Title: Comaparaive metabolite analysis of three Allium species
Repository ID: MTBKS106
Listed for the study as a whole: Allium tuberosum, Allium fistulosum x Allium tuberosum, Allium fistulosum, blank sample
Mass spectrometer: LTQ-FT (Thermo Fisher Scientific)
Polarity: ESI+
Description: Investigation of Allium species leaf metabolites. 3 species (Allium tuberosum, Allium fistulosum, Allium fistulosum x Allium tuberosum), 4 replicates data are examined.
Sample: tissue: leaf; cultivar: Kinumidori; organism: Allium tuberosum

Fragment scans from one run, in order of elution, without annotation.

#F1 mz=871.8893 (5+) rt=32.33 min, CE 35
506.464=2; 511.551=1; 520.177=4; 520.906=1;
562.836=3; 567.755=2; 568.621=2; 576.899=12;
801.857=15; 802.735=1; 830.134=2; 830.930=1;
926.392=2; 965.887=4; 998.812=2; 1039.492=3;
1040.577=1; 1068.245=3; 1068.942=100; 1070.738=3;
1071.716=1; 1106.526=7; 1144.305=2; 1152.620=4;
1448.075=1

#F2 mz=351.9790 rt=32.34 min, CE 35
147.085=29; 161.110=9; 169.174=6; 203.130=7;
212.237=5; 225.213=13; 245.128=6; 247.985=16;
265.186=6; 277.114=20; 278.794=9; 279.888=10;
281.124=15; 282.059=15; 293.883=12; 295.259=6;
307.134=7; 308.141=18; 309.305=11; 310.038=10;
315.221=10; 323.129=11; 324.015=55; 325.074=9;
333.232=100; 334.241=55; 336.001=59; 337.101=60

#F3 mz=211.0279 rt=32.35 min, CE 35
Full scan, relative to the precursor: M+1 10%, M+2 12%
79.105=9; 104.943=4; 109.057=6; 115.052=5;
125.122=6; 126.144=5; 128.988=22; 135.138=8;
137.103=17; 139.144=5; 141.114=5; 143.858=7;
145.989=10; 146.825=7; 155.030=29; 163.968=6;
165.212=16; 166.959=9; 168.055=6; 169.180=20;
170.055=11; 170.867=4; 178.793=10; 183.210=22;
193.175=41; 195.073=100; 197.063=11; 198.790=10

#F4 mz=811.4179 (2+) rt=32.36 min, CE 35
308.169=3; 538.379=2; 626.215=2; 666.050=14;
667.135=2; 671.483=2; 679.838=26; 680.572=28;
681.492=2; 722.604=14; 723.464=2; 727.640=6;
736.565=100; 737.482=19; 788.123=19; 788.950=4;
793.228=9; 794.173=3; 801.671=6; 994.458=4;
995.499=2; 1065.455=7; 1066.478=4; 1164.536=16;
1165.539=10; 1166.542=3; 1221.629=7; 1222.632=4

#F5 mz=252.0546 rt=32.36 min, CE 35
95.100=10; 118.141=4; 134.162=4; 136.182=4;
147.193=4; 151.169=13; 174.117=6; 188.038=8;
189.197=4; 194.188=5; 195.145=3; 196.020=9;
198.143=5; 206.107=10; 207.154=90; 208.050=12;
209.179=4; 210.921=100; 223.922=24; 225.074=11;
228.882=14; 233.274=14; 234.156=44; 236.075=12;
237.142=9; 242.863=31; 244.188=34; 252.051=15

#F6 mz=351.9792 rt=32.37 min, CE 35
113.046=11; 131.073=11; 147.029=33; 173.158=18;
208.815=11; 259.983=9; 268.080=11; 277.187=24;
278.062=11; 279.857=19; 281.136=19; 282.080=31;
293.718=23; 295.180=11; 295.965=30; 297.955=13;
304.236=10; 306.217=27; 307.960=25; 309.206=14;
311.080=31; 324.939=13; 333.208=93; 334.040=78;
336.083=76; 336.948=100; 342.171=23; 342.804=18

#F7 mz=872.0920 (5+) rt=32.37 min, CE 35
511.539=2; 520.354=5; 562.794=2; 568.028=3;
576.877=12; 731.635=2; 801.923=17; 830.299=2;
908.414=1; 926.399=2; 965.785=6; 999.108=2;
1036.348=1; 1039.479=3; 1040.637=1; 1068.319=11;
1068.983=100; 1070.470=4; 1071.911=2; 1106.562=7;
1144.240=3; 1152.577=5; 1153.733=1; 1448.114=2

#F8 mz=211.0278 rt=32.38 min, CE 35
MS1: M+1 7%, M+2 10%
80.933=8; 99.052=4; 105.073=6; 107.040=4;
108.876=5; 111.049=25; 121.077=3; 127.038=5;
137.086=27; 143.943=13; 145.007=12; 145.931=6;
155.134=9; 165.152=6; 166.025=3; 167.143=11;
168.087=5; 169.895=7; 175.217=18; 179.020=5;
181.994=8; 183.064=12; 193.151=35; 194.161=12;
195.159=100; 197.076=8; 199.256=5; 205.877=3

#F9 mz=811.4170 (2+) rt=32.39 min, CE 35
439.224=3; 456.218=3; 538.328=3; 666.117=18;
666.976=5; 680.050=89; 680.984=17; 722.614=24;
723.501=5; 727.621=7; 728.537=5; 736.307=93;
737.026=100; 737.996=4; 788.174=33; 789.047=9;
793.554=12; 794.676=3; 801.718=10; 994.480=6;
995.515=4; 1065.558=12; 1066.522=5; 1164.558=24;
1165.582=15; 1166.693=4; 1221.569=11; 1222.540=9

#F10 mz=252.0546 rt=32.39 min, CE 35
130.066=4; 147.949=4; 174.068=4; 176.063=3;
177.843=5; 192.042=3; 194.128=8; 195.116=3;
206.204=19; 207.076=92; 208.202=12; 211.111=100;
216.062=8; 224.186=22; 226.147=5; 228.965=18;
230.778=5; 233.253=4; 234.098=40; 235.134=7;
236.153=18; 237.132=8; 238.266=8; 239.184=6;
240.889=6; 242.916=16; 244.164=44; 244.843=5

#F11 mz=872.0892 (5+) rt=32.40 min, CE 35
511.505=3; 520.394=5; 562.822=1; 567.999=2;
576.871=9; 801.836=13; 802.569=3; 830.139=3;
926.570=2; 965.833=5; 998.992=1; 1036.184=1;
1039.599=3; 1068.930=100; 1070.280=3; 1071.405=1;
1106.178=2; 1106.791=4; 1144.207=2; 1152.579=4;
1153.631=2; 1448.126=2

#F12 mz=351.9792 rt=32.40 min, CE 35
105.083=11; 147.157=47; 155.052=9; 196.971=10;
209.103=9; 217.874=19; 225.779=9; 234.085=15;
280.115=12; 281.242=13; 287.869=21; 289.191=23;
291.157=16; 292.204=15; 294.001=25; 296.096=9;
305.077=22; 309.118=39; 310.145=26; 311.133=49;
321.400=19; 323.905=44; 333.270=83; 334.266=59;
335.308=13; 335.995=79; 337.026=100; 349.926=10

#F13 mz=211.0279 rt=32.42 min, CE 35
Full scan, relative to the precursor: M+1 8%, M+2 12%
74.949=3; 97.102=4; 105.072=8; 109.050=7;
117.092=5; 121.935=5; 124.956=3; 132.072=4;
137.152=12; 144.004=6; 145.003=3; 146.954=10;
155.132=5; 167.141=5; 167.902=5; 169.162=15;
169.900=5; 174.992=8; 181.168=6; 182.103=10;
183.227=15; 192.238=3; 193.144=28; 194.063=12;
195.068=100; 197.046=18; 199.237=6; 202.210=18

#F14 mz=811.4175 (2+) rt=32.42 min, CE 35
308.166=3; 439.271=2; 538.416=2; 665.883=10;
666.556=6; 680.108=56; 681.092=11; 722.643=14;
723.613=3; 727.700=4; 736.589=100; 737.442=17;
738.062=3; 787.896=11; 788.608=13; 793.302=7;
794.029=7; 801.752=8; 994.443=5; 995.510=2;
1065.426=7; 1066.527=4; 1067.691=2; 1164.566=19;
1165.514=10; 1166.634=4; 1221.591=7; 1222.566=4

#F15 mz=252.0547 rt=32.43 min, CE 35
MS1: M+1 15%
86.101=10; 125.067=4; 130.131=6; 140.941=3;
151.124=10; 175.927=4; 182.184=4; 195.181=5;
196.031=3; 207.001=92; 208.139=7; 208.872=4;
209.896=4; 211.009=100; 219.926=8; 221.113=5;
223.014=7; 224.247=9; 225.121=4; 228.879=11;
234.232=37; 235.042=6; 236.077=19; 236.906=10;
238.003=6; 242.826=31; 243.806=69; 244.999=5

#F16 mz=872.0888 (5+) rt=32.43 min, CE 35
506.269=2; 511.589=2; 520.419=5; 563.001=3;
568.086=4; 576.880=11; 801.874=16; 830.186=4;
908.761=1; 926.508=2; 965.698=5; 998.474=1;
1036.612=1; 1039.524=4; 1068.198=3; 1068.933=100;
1070.131=5; 1071.119=3; 1072.085=1; 1072.935=1;
1106.585=6; 1144.121=2; 1152.647=3; 1448.169=3;
1449.151=1

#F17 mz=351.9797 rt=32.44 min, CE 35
147.057=13; 209.142=8; 259.024=7; 267.138=7;
279.096=9; 280.945=7; 282.096=8; 287.235=17;
289.993=7; 296.180=14; 296.899=22; 305.115=21;
306.130=8; 307.303=12; 309.102=13; 310.300=10;
311.354=17; 323.309=20; 324.077=25; 324.963=8;
326.151=11; 328.669=27; 330.992=12; 333.346=68;
334.199=51; 336.014=43; 336.951=100; 341.958=15

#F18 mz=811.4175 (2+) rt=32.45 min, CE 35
308.181=3; 439.213=2; 538.302=2; 666.066=11;
666.878=3; 671.497=2; 679.804=24; 680.517=31;
681.566=4; 722.352=7; 723.114=9; 727.795=5;
736.607=100; 737.568=22; 787.855=10; 788.563=11;
793.105=7; 794.068=7; 801.296=3; 802.050=6;
994.500=5; 1065.464=7; 1066.569=4; 1164.541=15;
1165.603=9; 1166.593=3; 1221.584=5; 1222.581=6

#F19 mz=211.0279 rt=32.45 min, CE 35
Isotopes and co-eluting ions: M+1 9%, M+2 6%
70.087=3; 99.128=6; 104.953=8; 107.095=5;
111.056=5; 114.974=3; 128.064=3; 136.977=18;
141.096=3; 145.167=3; 146.081=3; 163.032=11;
164.135=5; 164.940=4; 167.034=18; 170.113=5;
174.134=3; 174.934=5; 179.089=2; 182.159=20;
183.103=10; 190.080=8; 193.150=17; 194.146=16;
195.061=100; 195.983=7; 197.045=12; 198.998=18

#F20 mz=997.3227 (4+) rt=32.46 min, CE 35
737.141=22; 795.858=6; 824.032=15; 853.307=10;
875.707=6; 880.210=16; 880.872=8; 902.858=57;
929.840=21; 930.630=8; 1064.320=100; 1065.345=14;
1083.369=10; 1084.064=38; 1113.331=8; 1114.018=97;
1121.311=8; 1122.092=10; 1170.074=14; 1170.694=23;
1175.724=8; 1198.565=42; 1199.346=81; 1248.373=10;
1280.497=14; 1281.291=7; 1353.193=18; 1354.028=33

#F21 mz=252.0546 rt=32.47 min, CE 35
116.998=8; 122.064=3; 130.020=13; 148.182=6;
149.144=4; 151.008=9; 163.899=4; 172.968=4;
178.198=4; 180.069=4; 182.092=7; 183.080=5;
206.192=22; 207.184=92; 208.193=10; 210.990=100;
223.896=23; 224.937=6; 226.037=6; 228.913=12;
231.079=5; 231.748=7; 233.203=11; 234.270=37;
235.867=32; 237.121=5; 238.152=6; 240.830=3

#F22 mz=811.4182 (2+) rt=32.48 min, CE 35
308.275=4; 456.248=4; 666.107=26; 666.974=4;
671.388=3; 680.055=79; 681.000=18; 722.665=21;
723.505=4; 727.818=6; 736.333=82; 737.013=100;
737.947=6; 780.545=4; 788.160=26; 789.123=9;
793.150=16; 794.001=8; 801.702=13; 994.431=5;
1065.484=13; 1066.533=8; 1164.576=22; 1165.571=19;
1166.644=5; 1221.593=10; 1222.571=8; 1223.620=3

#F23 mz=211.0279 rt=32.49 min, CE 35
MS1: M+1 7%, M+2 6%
83.903=2; 87.115=3; 105.024=6; 106.057=12;
123.001=4; 136.956=9; 145.151=3; 147.194=2;
153.042=3; 154.114=6; 156.077=3; 157.114=6;
158.099=4; 164.146=5; 165.130=3; 167.100=3;
168.218=3; 169.078=13; 169.906=11; 175.063=8;
180.918=3; 182.083=13; 189.205=9; 193.092=39;
195.101=100; 196.091=14; 197.087=25; 198.982=6

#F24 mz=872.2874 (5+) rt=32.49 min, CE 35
506.485=1; 511.594=1; 520.363=5; 562.797=1;
563.539=1; 568.007=3; 576.832=13; 801.893=16;
830.231=5; 926.369=3; 965.690=2; 1021.566=1;
1036.097=2; 1039.528=4; 1068.306=2; 1068.934=100;
1070.139=3; 1070.871=3; 1071.660=1; 1106.275=3;
1106.971=4; 1144.130=2; 1152.518=4; 1153.542=1;
1447.965=2

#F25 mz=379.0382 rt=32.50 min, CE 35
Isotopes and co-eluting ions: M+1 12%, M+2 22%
309.985=34; 310.984=100

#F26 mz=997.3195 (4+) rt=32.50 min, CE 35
544.359=8; 737.193=35; 745.891=10; 795.153=13;
795.872=13; 823.911=12; 853.447=7; 875.702=12;
880.397=27; 902.753=67; 929.994=31; 932.193=12;
935.767=11; 981.985=8; 1064.011=58; 1064.675=77;
1083.864=63; 1113.802=100; 1114.709=8; 1121.751=17;
1170.338=36; 1181.396=7; 1198.602=79; 1199.320=68;
1280.470=18; 1281.458=9; 1353.404=53; 1354.194=12

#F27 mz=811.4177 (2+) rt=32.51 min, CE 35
308.235=4; 456.204=4; 555.306=3; 666.010=18;
666.880=4; 680.083=85; 680.998=13; 722.648=21;
723.525=5; 727.723=7; 728.487=3; 736.348=93;
737.050=100; 737.868=6; 788.075=31; 789.120=8;
792.754=5; 793.503=10; 801.325=3; 802.119=7;
994.477=6; 1065.516=10; 1066.530=6; 1164.564=24;
1165.539=17; 1166.540=6; 1221.526=11; 1222.559=9

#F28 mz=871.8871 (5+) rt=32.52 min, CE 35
455.147=1; 506.118=1; 511.527=2; 520.336=4;
562.729=1; 568.379=1; 576.767=11; 577.510=3;
731.335=1; 801.861=19; 802.648=2; 813.515=1;
830.291=4; 926.580=2; 965.521=5; 966.143=3;
998.954=1; 1021.376=2; 1039.414=4; 1040.458=1;
1068.356=9; 1068.973=100; 1070.323=4; 1071.443=1;
1106.584=6; 1144.145=1; 1152.664=4; 1447.990=2

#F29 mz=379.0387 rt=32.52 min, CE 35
310.117=42; 311.026=100

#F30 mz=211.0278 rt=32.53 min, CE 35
86.123=5; 95.111=5; 105.043=3; 109.110=3;
113.024=2; 125.145=3; 135.043=2; 136.144=3;
141.163=5; 144.923=2; 146.813=3; 148.971=5;
151.095=6; 159.066=3; 165.152=3; 167.018=5;
168.112=2; 169.101=4; 169.955=6; 177.078=4;
178.066=3; 181.882=15; 187.841=2; 193.125=30;
194.997=100; 196.163=6; 196.971=14; 198.787=3

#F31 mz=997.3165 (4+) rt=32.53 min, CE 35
624.298=6; 719.183=7; 737.211=25; 795.327=8;
795.966=7; 823.984=18; 853.396=9; 880.320=14;
881.014=9; 902.715=46; 903.382=8; 930.097=29;
932.029=6; 1064.070=52; 1064.736=63; 1084.021=41;
1113.829=66; 1114.596=15; 1121.613=10; 1122.484=7;
1170.322=24; 1198.898=100; 1199.809=17; 1248.474=9;
1280.402=12; 1281.368=7; 1353.536=44; 1354.499=14

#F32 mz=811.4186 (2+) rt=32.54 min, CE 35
308.190=2; 439.184=2; 456.159=2; 538.312=2;
666.047=11; 667.021=3; 680.068=52; 680.978=9;
722.631=12; 723.418=2; 727.696=5; 728.521=2;
736.571=100; 737.487=16; 788.093=17; 788.982=4;
792.677=3; 793.566=6; 801.710=6; 994.480=4;
995.602=2; 1065.526=9; 1066.539=3; 1164.575=16;
1165.527=10; 1166.554=4; 1221.591=8; 1222.614=5

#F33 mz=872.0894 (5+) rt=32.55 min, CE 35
511.510=2; 520.279=4; 563.053=2; 567.752=1;
576.927=13; 742.006=1; 801.938=12; 830.132=3;
926.537=2; 965.735=5; 998.942=2; 1021.517=1;
1036.448=2; 1039.476=3; 1068.363=8; 1068.976=100;
1070.916=3; 1106.607=6; 1152.579=3; 1153.653=1;
1448.163=2

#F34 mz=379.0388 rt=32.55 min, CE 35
309.971=38; 310.945=100

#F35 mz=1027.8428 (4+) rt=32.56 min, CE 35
682.668=36; 749.578=24; 762.743=33; 865.211=53;
882.403=65; 889.238=33; 897.305=33; 905.237=32;
926.821=33; 940.580=29; 949.160=48; 951.086=36;
983.627=31; 998.680=99; 999.632=61; 1048.218=39;
1107.008=58; 1154.399=59; 1155.193=100; 1163.889=41;
1181.856=100; 1190.120=34; 1190.728=39; 1257.162=35;
1312.451=25; 1332.258=45; 1483.132=33; 1625.904=29

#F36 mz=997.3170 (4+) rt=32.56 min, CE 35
544.407=6; 737.232=16; 738.352=6; 795.408=14;
823.693=5; 830.894=5; 853.438=5; 880.344=16;
880.952=5; 902.630=38; 910.486=6; 930.035=34;
932.183=6; 935.605=5; 1034.333=6; 1064.245=100;
1083.726=32; 1084.719=6; 1113.763=84; 1121.522=12;
1122.491=5; 1170.235=24; 1181.496=5; 1198.767=91;
1248.638=8; 1262.437=6; 1280.430=20; 1353.383=53

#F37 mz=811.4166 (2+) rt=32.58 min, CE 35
308.155=2; 439.172=2; 456.285=2; 555.291=2;
666.065=13; 671.116=2; 680.092=44; 681.040=9;
722.685=10; 723.398=3; 727.772=5; 736.597=100;
737.547=15; 788.146=17; 789.013=4; 792.780=2;
793.599=7; 801.721=5; 994.503=4; 995.517=2;
1065.484=7; 1066.503=4; 1164.566=15; 1165.510=9;
1166.486=2; 1221.611=5; 1222.636=4; 1223.724=2

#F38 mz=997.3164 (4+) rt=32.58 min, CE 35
544.282=6; 719.242=7; 737.236=26; 738.314=6;
795.351=14; 823.920=12; 853.254=9; 880.251=15;
880.914=8; 902.764=43; 929.995=31; 932.231=10;
981.876=6; 1064.209=100; 1065.228=8; 1083.817=34;
1113.813=83; 1121.531=17; 1122.631=6; 1170.132=17;
1170.859=7; 1181.519=6; 1198.868=82; 1199.691=19;
1248.445=6; 1280.595=11; 1353.437=49; 1354.203=8

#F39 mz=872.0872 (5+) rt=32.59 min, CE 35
506.593=2; 511.375=3; 520.266=3; 520.946=1;
568.002=2; 576.760=9; 577.385=3; 797.516=1;
802.011=13; 830.162=3; 926.581=2; 965.744=3;
999.094=1; 1036.607=2; 1039.402=2; 1068.951=100;
1071.050=1; 1072.525=1; 1106.609=5; 1144.227=2;
1152.601=3; 1448.020=2

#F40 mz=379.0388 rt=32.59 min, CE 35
309.959=32; 310.970=100

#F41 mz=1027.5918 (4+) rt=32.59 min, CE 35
526.821=37; 658.407=66; 719.250=53; 803.243=25;
881.844=8; 991.440=55; 1007.054=11; 1009.293=29;
1256.731=100; 1284.275=69; 1296.770=21; 1304.366=44;
1397.933=19; 1501.094=17; 1551.807=6

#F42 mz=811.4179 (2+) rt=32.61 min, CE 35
308.233=5; 438.997=3; 456.157=3; 538.342=4;
666.083=17; 666.941=6; 679.887=39; 680.536=38;
681.519=4; 722.661=19; 723.450=5; 727.930=8;
736.292=81; 737.092=100; 788.121=29; 789.178=5;
792.878=5; 793.649=13; 801.673=11; 994.460=6;
1065.468=12; 1066.548=5; 1164.552=23; 1165.555=19;
1166.533=3; 1221.553=9; 1222.569=6; 1223.602=3

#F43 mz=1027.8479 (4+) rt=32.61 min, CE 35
526.309=49; 698.904=44; 703.242=35; 732.733=32;
782.826=31; 900.469=32; 903.284=33; 914.054=32;
950.818=99; 998.223=53; 998.856=43; 1008.246=41;
1009.011=32; 1012.206=69; 1098.342=45; 1134.721=52;
1154.981=80; 1163.015=100; 1164.261=50; 1207.059=59;
1238.594=44; 1256.267=85; 1257.161=69; 1270.710=50;
1312.803=64; 1357.069=32; 1397.068=34; 1501.901=33

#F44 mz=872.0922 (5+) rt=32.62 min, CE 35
441.639=1; 506.347=2; 511.238=2; 512.237=2;
520.171=2; 562.997=4; 567.940=2; 576.949=15;
797.540=2; 801.922=24; 830.162=4; 908.525=2;
926.445=1; 965.706=6; 966.363=2; 1036.658=2;
1039.512=4; 1040.600=1; 1068.488=34; 1069.135=100;
1070.905=3; 1106.580=10; 1107.390=2; 1144.179=2;
1152.574=5; 1153.641=2; 1308.057=2; 1448.070=1

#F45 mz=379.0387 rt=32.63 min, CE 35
309.990=33; 310.973=100

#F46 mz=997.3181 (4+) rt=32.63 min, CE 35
544.331=8; 624.174=5; 719.198=6; 737.163=24;
745.907=5; 795.241=12; 823.737=9; 853.498=7;
875.388=5; 880.433=22; 902.712=50; 930.015=30;
932.143=6; 1034.291=5; 1046.423=6; 1064.234=99;
1083.730=32; 1113.775=71; 1121.360=9; 1122.329=9;
1170.263=28; 1175.677=6; 1181.418=7; 1198.775=100;
1248.234=10; 1280.500=15; 1353.422=48; 1490.531=5

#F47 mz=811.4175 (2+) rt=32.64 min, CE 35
308.156=2; 456.282=2; 555.383=2; 626.362=2;
666.136=12; 667.094=2; 679.798=26; 680.529=30;
722.689=12; 723.457=3; 727.705=4; 728.683=2;
736.583=100; 737.471=17; 788.120=17; 789.209=4;
793.167=6; 794.002=4; 801.771=5; 994.400=4;
995.474=2; 1065.504=6; 1066.513=4; 1164.537=13;
1165.530=8; 1166.527=3; 1221.614=6; 1222.620=4

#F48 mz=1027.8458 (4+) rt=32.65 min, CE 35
378.464=30; 605.832=48; 645.486=19; 700.324=27;
852.394=20; 865.537=43; 869.616=52; 892.203=27;
948.975=29; 1009.693=43; 1095.683=20; 1104.489=42;
1105.854=36; 1154.791=56; 1163.892=49; 1190.709=59;
1201.644=25; 1203.344=60; 1209.311=20; 1211.151=19;
1235.437=23; 1247.611=39; 1256.489=98; 1257.171=100;
1313.893=56; 1357.433=23; 1549.542=27; 1601.202=34

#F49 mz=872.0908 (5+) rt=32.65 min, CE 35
511.495=3; 520.278=3; 554.364=2; 562.870=2;
568.093=2; 576.945=10; 797.433=1; 801.920=19;
830.353=4; 908.592=1; 926.359=2; 965.885=5;
998.668=2; 1021.527=1; 1036.677=2; 1039.440=3;
1068.926=100; 1070.029=4; 1071.201=2; 1072.410=1;
1106.476=4; 1152.573=4; 1153.786=2; 1307.633=1;
1448.017=1

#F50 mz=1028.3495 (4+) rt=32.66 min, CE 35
789.429=11; 790.090=18; 798.537=18; 864.675=29;
891.742=38; 892.557=16; 900.601=14; 911.516=10;
920.230=13; 950.906=70; 951.709=19; 998.401=25;
1007.383=38; 1008.288=21; 1104.443=40; 1105.144=23;
1135.109=35; 1154.306=18; 1155.194=36; 1163.039=17;
1163.881=100; 1181.798=12; 1191.005=15; 1207.257=36;
1208.032=11; 1256.881=90; 1257.817=20; 1303.984=14

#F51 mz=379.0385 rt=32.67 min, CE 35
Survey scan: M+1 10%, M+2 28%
310.039=44; 310.951=100
